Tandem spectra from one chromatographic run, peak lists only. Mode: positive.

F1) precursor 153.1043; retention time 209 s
65.006 (94), 67.021 (355), 69.038 (391), 71.016 (83), 77.007 (333), 79.024 (819), 80.028 (61), 81.039 (673), 83.056 (75), 91.025 (999), 92.029 (71), 93.040 (928), 94.044 (125), 95.022 (147), 95.057 (352), 96.017 (58), 97.036 (519), 105.015 (262), 105.043 (127), 107.057 (584), 108.058 (121), 109.037 (97), 109.074 (480), 110.074 (65), 111.053 (137), 135.067 (92), 135.092 (306), 153.105 (320)

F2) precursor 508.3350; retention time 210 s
95.031 (154), 95.057 (17), 113.044 (248), 114.047 (16), 147.021 (16), 172.113 (14), 179.013 (38), 263.162 (24), 265.141 (42), 305.174 (33), 313.095 (16), 387.256 (14), 403.252 (89), 404.254 (28), 405.268 (999), 406.272 (277), 407.279 (78), 420.243 (14), 421.264 (43), 449.260 (25), 462.328 (37), 463.330 (17), 464.344 (808), 465.347 (240), 466.352 (69), 495.268 (22), 506.314 (13), 508.332 (26)

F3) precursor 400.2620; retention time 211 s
90.025 (58), 125.071 (61), 139.088 (141), 142.098 (155), 156.116 (343), 157.064 (65), 157.078 (62), 163.089 (55), 172.111 (64), 184.114 (132), 202.126 (211), 209.100 (63), 214.125 (55), 226.126 (92), 228.143 (132), 247.133 (53), 249.148 (86), 275.186 (53), 276.217 (68), 277.204 (98), 284.170 (72), 290.200 (74), 293.197 (179), 294.232 (114), 382.252 (62), 397.266 (62), 398.283 (999), 400.264 (85)

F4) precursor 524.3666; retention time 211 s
95.031 (99), 99.053 (23), 113.044 (210), 123.066 (108), 127.007 (25), 179.013 (97), 185.078 (23), 221.147 (38), 265.139 (40), 281.172 (46), 291.195 (77), 307.191 (19), 323.222 (40), 389.274 (93), 390.277 (21), 421.248 (54), 421.300 (999), 422.303 (283), 423.305 (48), 437.297 (33), 465.293 (22), 478.358 (22), 480.328 (44), 480.376 (939), 481.379 (304), 482.380 (52), 522.315 (22), 522.339 (23)

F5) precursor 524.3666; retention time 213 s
95.031 (115), 113.044 (249), 123.065 (104), 125.070 (29), 127.007 (60), 185.078 (80), 186.085 (52), 209.093 (34), 230.079 (25), 265.141 (105), 266.144 (25), 281.173 (33), 291.194 (36), 307.190 (43), 389.270 (68), 403.236 (56), 421.247 (163), 421.300 (999), 422.247 (42), 422.303 (308), 423.306 (41), 437.293 (28), 480.322 (187), 480.375 (836), 481.325 (66), 481.379 (245), 482.382 (55), 522.321 (30)

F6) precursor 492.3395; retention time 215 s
83.055 (38), 93.041 (18), 95.031 (246), 107.058 (22), 111.054 (41), 112.023 (17), 113.044 (429), 114.047 (23), 120.056 (16), 139.051 (17), 157.064 (47), 169.045 (20), 172.112 (18), 175.076 (26), 249.134 (27), 251.124 (168), 252.126 (26), 387.259 (16), 389.272 (999), 390.276 (278), 391.286 (251), 392.289 (39), 405.269 (32), 433.262 (16), 448.348 (701), 449.353 (251), 450.362 (238), 451.366 (42)

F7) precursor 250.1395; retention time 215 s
81.039 (121), 93.040 (160), 94.995 (999), 95.031 (342), 95.058 (148), 97.010 (217), 105.042 (485), 113.008 (318), 119.058 (159), 121.013 (194), 121.074 (139), 134.071 (368), 139.026 (680), 139.088 (119), 140.031 (121), 147.064 (110), 147.093 (115), 163.066 (132), 175.099 (115), 191.097 (221), 198.105 (825), 199.106 (125), 219.106 (150), 228.118 (759), 230.107 (164), 242.119 (133), 245.150 (338), 248.121 (236)

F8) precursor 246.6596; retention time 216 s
94.995 (63), 95.032 (248), 97.011 (104), 105.042 (138), 119.059 (62), 121.013 (306), 134.072 (89), 139.026 (657), 155.119 (65), 159.058 (75), 159.094 (67), 161.074 (107), 168.072 (91), 172.067 (82), 173.074 (63), 183.096 (95), 186.085 (76), 187.092 (271), 196.069 (229), 198.105 (999), 199.057 (77), 199.107 (94), 201.109 (172), 211.094 (440), 212.098 (88), 214.081 (325), 229.106 (804), 230.109 (169)

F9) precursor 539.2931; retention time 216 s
95.031 (17), 127.008 (25), 136.037 (28), 145.020 (17), 184.055 (43), 185.077 (19), 229.127 (19), 412.264 (30), 417.213 (29), 430.277 (28), 433.209 (17), 435.225 (121), 435.280 (119), 436.230 (25), 436.282 (29), 437.237 (29), 437.293 (24), 492.285 (20), 494.301 (130), 494.353 (69), 495.303 (40), 495.358 (20), 496.313 (30), 496.370 (36), 524.298 (22), 536.320 (17), 537.329 (33), 539.293 (999)

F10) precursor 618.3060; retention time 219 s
95.020 (73), 149.072 (78), 157.064 (70), 162.000 (87), 163.090 (129), 177.013 (123), 179.028 (147), 209.099 (294), 275.187 (133), 293.199 (999), 294.202 (186), 299.130 (156), 308.079 (153), 315.162 (66), 331.943 (70), 368.219 (66), 393.964 (151), 413.968 (113), 415.965 (86), 453.236 (121), 455.985 (134), 471.249 (70), 475.991 (147), 477.984 (259), 540.004 (763), 558.016 (254), 616.359 (65), 616.396 (60)

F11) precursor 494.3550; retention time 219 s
94.995 (30), 95.031 (214), 111.052 (30), 113.008 (32), 113.044 (276), 121.073 (29), 136.052 (41), 172.111 (40), 265.142 (33), 279.193 (84), 380.236 (36), 389.271 (52), 391.288 (999), 392.291 (266), 393.292 (50), 404.248 (33), 405.230 (33), 407.282 (35), 448.349 (35), 450.364 (706), 451.367 (212), 452.372 (39), 479.276 (130), 480.279 (30), 480.325 (50), 491.256 (70), 492.265 (61), 492.308 (56)

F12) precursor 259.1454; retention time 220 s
81.040 (40), 93.041 (48), 94.995 (925), 95.057 (46), 97.010 (91), 105.042 (52), 109.074 (48), 111.028 (60), 113.008 (435), 119.059 (60), 127.006 (130), 137.073 (39), 147.060 (39), 149.014 (37), 185.080 (44), 186.087 (53), 187.103 (80), 189.119 (48), 198.104 (38), 205.116 (111), 215.098 (47), 223.048 (38), 225.025 (110), 228.119 (274), 233.113 (198), 242.118 (999), 243.119 (48), 257.182 (42)

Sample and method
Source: Clitocybe fragrans
Mass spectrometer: impact HD
Extract: methanol
Material: mushroom fruiting body tissue
Setting: wild collected, mushroom festival, rural
Project: Mount Pisgah Mushrooms 2019 Samples
MassIVE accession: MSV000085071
